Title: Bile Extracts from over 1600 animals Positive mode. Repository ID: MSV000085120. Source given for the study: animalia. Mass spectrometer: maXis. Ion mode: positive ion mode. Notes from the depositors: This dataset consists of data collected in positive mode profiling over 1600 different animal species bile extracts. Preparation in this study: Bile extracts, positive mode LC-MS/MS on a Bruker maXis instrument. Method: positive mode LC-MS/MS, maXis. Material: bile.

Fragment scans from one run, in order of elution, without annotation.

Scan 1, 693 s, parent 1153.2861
33-100% at m/z 1151.2856, 1153.2933.
8-33% at m/z 226.9545.
0-8% at m/z 226.9243, 270.9329, 270.9791, 294.9334, 336.9314, 357.0321, 362.9225, 404.9057, 430.9095, 472.8883, 474.9315, 498.9081, 540.8768, 540.9055, 542.9444, 608.8604, 610.8719, 678.9190, 744.8386, 1151.0402, 1151.1125.

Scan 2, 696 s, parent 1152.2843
33-100% at m/z 1152.2952.
8-33% at m/z 226.9510, 430.9135.
0-8% at m/z 158.9651, 200.9568, 270.9643, 299.0650, 355.0726, 362.9225, 406.9640, 430.0764, 472.8871, 474.9427, 475.9599, 540.8571, 542.9409, 566.8887, 608.8834, 610.8904, 634.8591, 676.8649, 678.8910, 744.8298, 746.8624, 770.8254, 770.8705, 814.8594, 880.8304.

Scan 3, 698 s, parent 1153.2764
33-100% at m/z 226.9557, 1151.2853, 1153.2893.
8-33% at m/z 158.9683, 227.9492, 270.9819, 362.9247, 404.9085, 430.9079, 472.9033, 474.9420, 498.9032, 540.8829, 542.9156, 1151.1545.
0-8% at m/z 134.9996, 200.9618, 269.9917, 336.9261, 357.0933, 371.1003, 406.9375, 430.8661, 479.1906, 566.9051, 608.8914, 610.9098, 678.9003.

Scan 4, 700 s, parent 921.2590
33-100% at m/z 226.9524.
8-33% at m/z 135.0092, 158.9622, 200.9428, 227.9036, 243.9429, 294.9131, 294.9352, 362.9201, 378.9012, 420.8808, 430.8714, 430.9086, 447.9079, 566.9008, 921.2534.
0-8% at m/z 196.0370, 227.9513, 265.9620, 308.8931, 311.9153, 312.0469, 352.0118, 379.9119, 442.8460, 448.9425, 510.8871, 919.2622.

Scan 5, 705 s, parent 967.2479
33-100% at m/z 226.9520, 967.2496.
8-33% at m/z 158.9680, 200.9566, 216.9123, 294.9382, 362.9174, 422.9565, 430.9196, 498.8858.
0-8% at m/z 158.9500, 243.9250, 268.9388, 282.9553, 352.8900, 355.0784, 420.8789, 422.8742, 423.9496, 430.8048, 445.1058, 481.9736, 491.9388, 556.9389, 558.9271, 965.2169.

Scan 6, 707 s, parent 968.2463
33-100% at m/z 226.9550, 968.2554.
8-33% at m/z 158.9651, 294.9356, 362.9275, 430.8946, 966.1872.
0-8% at m/z 135.0066, 159.9710, 216.9213, 227.9547, 243.9451, 270.9768, 284.9242, 301.1378, 352.8949, 353.0407, 355.9582, 362.8564, 405.9712, 420.8914, 420.9643, 421.8614, 422.8759, 490.8802, 498.9052, 547.4448, 965.1734.

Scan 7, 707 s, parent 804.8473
33-100% at m/z 226.9525.
8-33% at m/z 158.9639, 227.9564, 294.9409, 362.8855, 362.9304, 363.9454, 430.9164, 498.9003, 634.8824.
0-8% at m/z 216.9192, 243.9351, 284.0152, 290.9827, 292.9580, 428.2636, 435.3386, 528.8873, 566.8724.

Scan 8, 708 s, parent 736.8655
33-100% at m/z 226.9507.
8-33% at m/z 158.9630, 294.9357, 362.9242, 430.9197.
0-8% at m/z 134.9992, 216.9249, 226.8983, 258.9322, 258.9518, 362.8785, 363.9298, 392.9814, 466.9451, 498.8966.

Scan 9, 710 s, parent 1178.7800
33-100% at m/z 226.9538, 362.9267, 430.9130, 498.9075, 566.8815, 634.8787.
8-33% at m/z 158.9582, 362.8295, 431.9122, 567.9037, 702.8706, 703.8721, 770.8096, 770.8558, 771.8702, 906.8267.
0-8% at m/z 270.9670, 270.9890, 294.9297, 315.0030, 362.8700, 364.9305, 498.8310, 499.9124, 573.1693, 635.8743, 839.8549, 974.8055.

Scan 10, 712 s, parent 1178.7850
33-100% at m/z 226.9542, 362.9275, 430.9163, 498.8970, 634.8818.
8-33% at m/z 158.9660, 294.9380, 566.8762, 702.8625, 703.8809, 770.8630, 838.8359.
0-8% at m/z 135.0050, 227.9423, 292.9624, 363.9332, 404.9093, 431.8499, 431.9134, 432.9192, 465.2209, 567.8862, 568.8892, 702.7802, 704.8763, 770.6763, 771.8641, 906.8291.

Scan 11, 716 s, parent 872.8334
33-100% at m/z 226.9503, 362.9254.
8-33% at m/z 158.9611, 430.9115, 498.9113, 634.8749.
0-8% at m/z 135.0088, 158.9421, 227.9514, 270.9783, 294.9262, 344.9588, 363.9350, 535.2159, 566.8712, 583.8677, 600.8426, 628.9102, 770.8499.

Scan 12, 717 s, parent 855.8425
33-100% at m/z 226.9510.
8-33% at m/z 158.9604, 176.0708, 243.9431, 270.9848, 311.0040, 312.0287, 336.9333, 362.9290, 379.9211, 406.9397, 430.8942, 447.9022.
0-8% at m/z 175.9085, 200.9615, 269.9898, 311.9286, 312.0041, 313.0515, 379.8653, 431.9140, 437.1719, 446.8646, 446.9854, 450.9236, 475.0207, 582.9963, 702.8571.

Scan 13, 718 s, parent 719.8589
33-100% at m/z 226.9515.
8-33% at m/z 107.9721, 158.9640, 175.9572, 176.0680, 200.9535, 243.9387, 362.9211.
0-8% at m/z 133.1045, 158.9379, 184.8874, 227.9521, 243.8947, 244.0514, 244.9435, 294.9239, 311.0015, 312.0259, 378.9867, 379.9038, 430.8849.

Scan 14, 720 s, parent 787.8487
33-100% at m/z 226.9503, 243.9409.
8-33% at m/z 158.9664, 200.9542, 312.0312.
0-8% at m/z 107.9697, 175.9564, 176.0464, 227.9584, 228.9633, 243.8931, 244.9756, 268.9473, 270.9791, 294.9424, 311.0253, 311.9338, 362.9257, 363.9190, 379.9127, 380.0037, 380.8969, 430.8819, 430.9265, 431.8986, 447.8992, 498.8865, 515.8660.

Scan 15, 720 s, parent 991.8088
33-100% at m/z 226.9504, 362.9250.
8-33% at m/z 158.9635, 243.9380, 270.9765, 312.0411, 379.9074, 430.9140, 431.9191, 447.9012.
0-8% at m/z 135.0086, 216.9288, 244.9672, 294.9413, 308.9121, 308.9499, 312.0035, 314.9907, 315.0192, 380.9261, 472.8767, 498.9081, 515.8924, 566.8798, 583.8677, 634.8834, 987.2388, 990.2318.

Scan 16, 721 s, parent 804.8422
33-100% at m/z 226.9525.
8-33% at m/z 158.9701, 362.9279, 430.9160.
0-8% at m/z 134.9984, 226.8985, 227.9581, 228.9556, 294.9352, 464.9761, 634.8906.

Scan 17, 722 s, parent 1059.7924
33-100% at m/z 226.9491.
8-33% at m/z 158.9623, 243.9414, 270.9814, 362.9228, 379.9160, 430.9124, 447.9041, 498.8958, 515.8820, 515.9905, 566.8961, 583.8264, 651.8577.
0-8% at m/z 294.9347, 311.9077, 333.2339, 370.9552, 380.9652, 420.8891, 447.8580, 448.0215, 448.9558, 465.2234, 516.8821, 516.9805, 542.9374, 719.8483.

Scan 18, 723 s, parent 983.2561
33-100% at m/z 226.9496, 981.2548, 983.2536.
8-33% at m/z 158.9643, 226.9145, 362.9314, 404.9196, 408.9493, 430.9229, 498.8864, 979.2416, 980.2355, 981.0740.
0-8% at m/z 134.9959, 205.0427, 270.9839, 287.1599, 294.9364, 307.9726, 340.8738, 394.9498, 432.9595, 442.8780, 447.7973, 498.8283, 531.0665, 535.0256, 566.8691.

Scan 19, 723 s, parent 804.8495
33-100% at m/z 226.9536.
8-33% at m/z 362.9232, 430.9101, 498.8895.
0-8% at m/z 135.0081, 158.9633, 200.9595, 227.9571, 243.9418, 294.9421, 363.9332, 430.7113, 447.9011, 475.3173, 566.8943, 634.8776, 702.8494, 770.8561.

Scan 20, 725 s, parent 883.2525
33-100% at m/z 200.9531, 226.9498, 270.9790, 336.9259.
8-33% at m/z 135.0069, 158.9665, 227.9551, 269.9998, 299.0605, 336.8810, 337.9313, 361.0195, 362.9212, 404.9088, 406.9673, 430.9233, 472.9004, 474.9281.
0-8% at m/z 202.9631, 228.9358, 294.9440, 336.9848, 340.9580, 473.8308, 566.8345, 584.9052, 634.9011, 881.7103.

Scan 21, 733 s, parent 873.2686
33-100% at m/z 200.9511, 226.9521.
8-33% at m/z 158.9610, 216.9226, 218.9244, 294.9376, 326.8974, 336.9257, 355.0612, 394.8539, 394.8828, 430.9082, 464.8714, 472.8878, 498.8899.
0-8% at m/z 167.0578, 225.0506, 239.1029, 299.0689, 326.8392, 362.9127, 394.8215, 396.8424, 396.8750, 404.9189, 418.9867, 462.8640, 530.8604.

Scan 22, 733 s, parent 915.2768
33-100% at m/z 101.0713, 226.9516.
8-33% at m/z 158.9632.
0-8% at m/z 97.0770, 101.0351, 102.0727, 200.9556, 216.9203, 218.9214, 294.9341, 300.8947, 310.9304, 336.9282, 362.9264, 368.8693, 378.9151, 446.8914, 576.2549.

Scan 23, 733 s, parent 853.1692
33-100% at m/z 158.9626, 200.9533, 226.9509, 378.9164, 853.1729.
8-33% at m/z 174.9573, 216.9253, 218.9145, 242.9197, 310.9226, 336.9257, 352.8983, 362.9181, 394.8734, 404.9097, 420.8636, 420.8894, 422.8521, 430.9139, 446.8891, 462.8723, 514.8948, 540.8859, 577.2783, 600.8608, 608.8654, 624.8707, 672.7557.

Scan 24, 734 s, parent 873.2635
33-100% at m/z 226.9513.
8-33% at m/z 158.9648, 200.9522, 336.9187, 362.9269, 430.9120.
0-8% at m/z 201.9449, 227.9616, 294.9329, 326.8969, 394.8857, 404.9128, 430.8467, 472.9028, 498.8958, 566.8856, 634.8633, 702.8531, 838.8490.

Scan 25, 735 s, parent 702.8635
33-100% at m/z 226.9504.
8-33% at m/z 158.9645, 362.9253.
0-8% at m/z 227.9546, 294.9371, 430.9118.

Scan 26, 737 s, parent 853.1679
33-100% at m/z 853.1681.
8-33% at m/z 226.9510, 310.9268, 378.9129, 446.9037.
0-8% at m/z 146.9772, 158.9620, 174.9544, 200.9270, 200.9517, 216.9228, 230.2407, 242.9409, 306.8906, 310.8351, 336.9169, 362.9262, 378.8048, 378.8566, 379.9185, 404.9116, 488.9048, 514.8824, 582.8763, 583.8751, 598.8087, 598.8754, 666.8688.

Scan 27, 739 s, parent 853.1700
33-100% at m/z 853.1730.
8-33% at m/z 200.9517, 226.9515, 310.9213, 378.9143.
0-8% at m/z 104.1137, 158.9656, 174.9576, 184.0719, 227.9594, 242.9191, 242.9478, 294.9435, 306.8942, 308.8669, 310.8428, 336.9219, 352.9082, 362.9141, 378.8334, 444.8621, 446.9026, 514.8145, 514.8835, 582.8878, 644.0157, 666.8522, 667.8522.

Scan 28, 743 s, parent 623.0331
33-100% at m/z 477.9861, 540.0043, 558.0208, 623.0316.
8-33% at m/z 331.9561, 393.9768, 413.9821, 415.9685, 455.9892, 457.9897, 475.9936, 541.0211.
0-8% at m/z 247.9293, 269.9438, 289.9471, 290.9291, 311.9446, 333.9353, 351.9583, 353.9551, 354.9427, 391.9792, 393.9113, 395.9699, 416.9491, 478.9880, 539.8639, 540.9853.

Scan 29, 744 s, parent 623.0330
33-100% at m/z 477.9886, 540.0061, 558.0195, 623.0314.
8-33% at m/z 289.9403, 331.9523, 351.9645, 393.9680, 413.9811, 415.9799, 455.9922, 475.9936, 541.0026.
0-8% at m/z 245.9362, 247.9348, 287.9441, 291.9395, 301.1408, 309.9517, 333.9485, 354.9219, 416.9735, 457.9874, 478.9887, 494.0027, 539.9080, 557.9611, 559.0200.

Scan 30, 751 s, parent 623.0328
33-100% at m/z 477.9878, 540.0048, 623.0311.
8-33% at m/z 289.9429, 331.9525, 351.9609, 393.9725, 413.9771, 415.9677, 455.9866, 475.9947, 541.0082, 558.0170.
0-8% at m/z 245.9390, 248.9771, 274.9375, 287.9478, 290.9305, 301.1399, 309.9546, 333.9463, 353.9575, 373.9565, 395.9654, 413.9251, 457.9812, 559.0160, 602.0288.
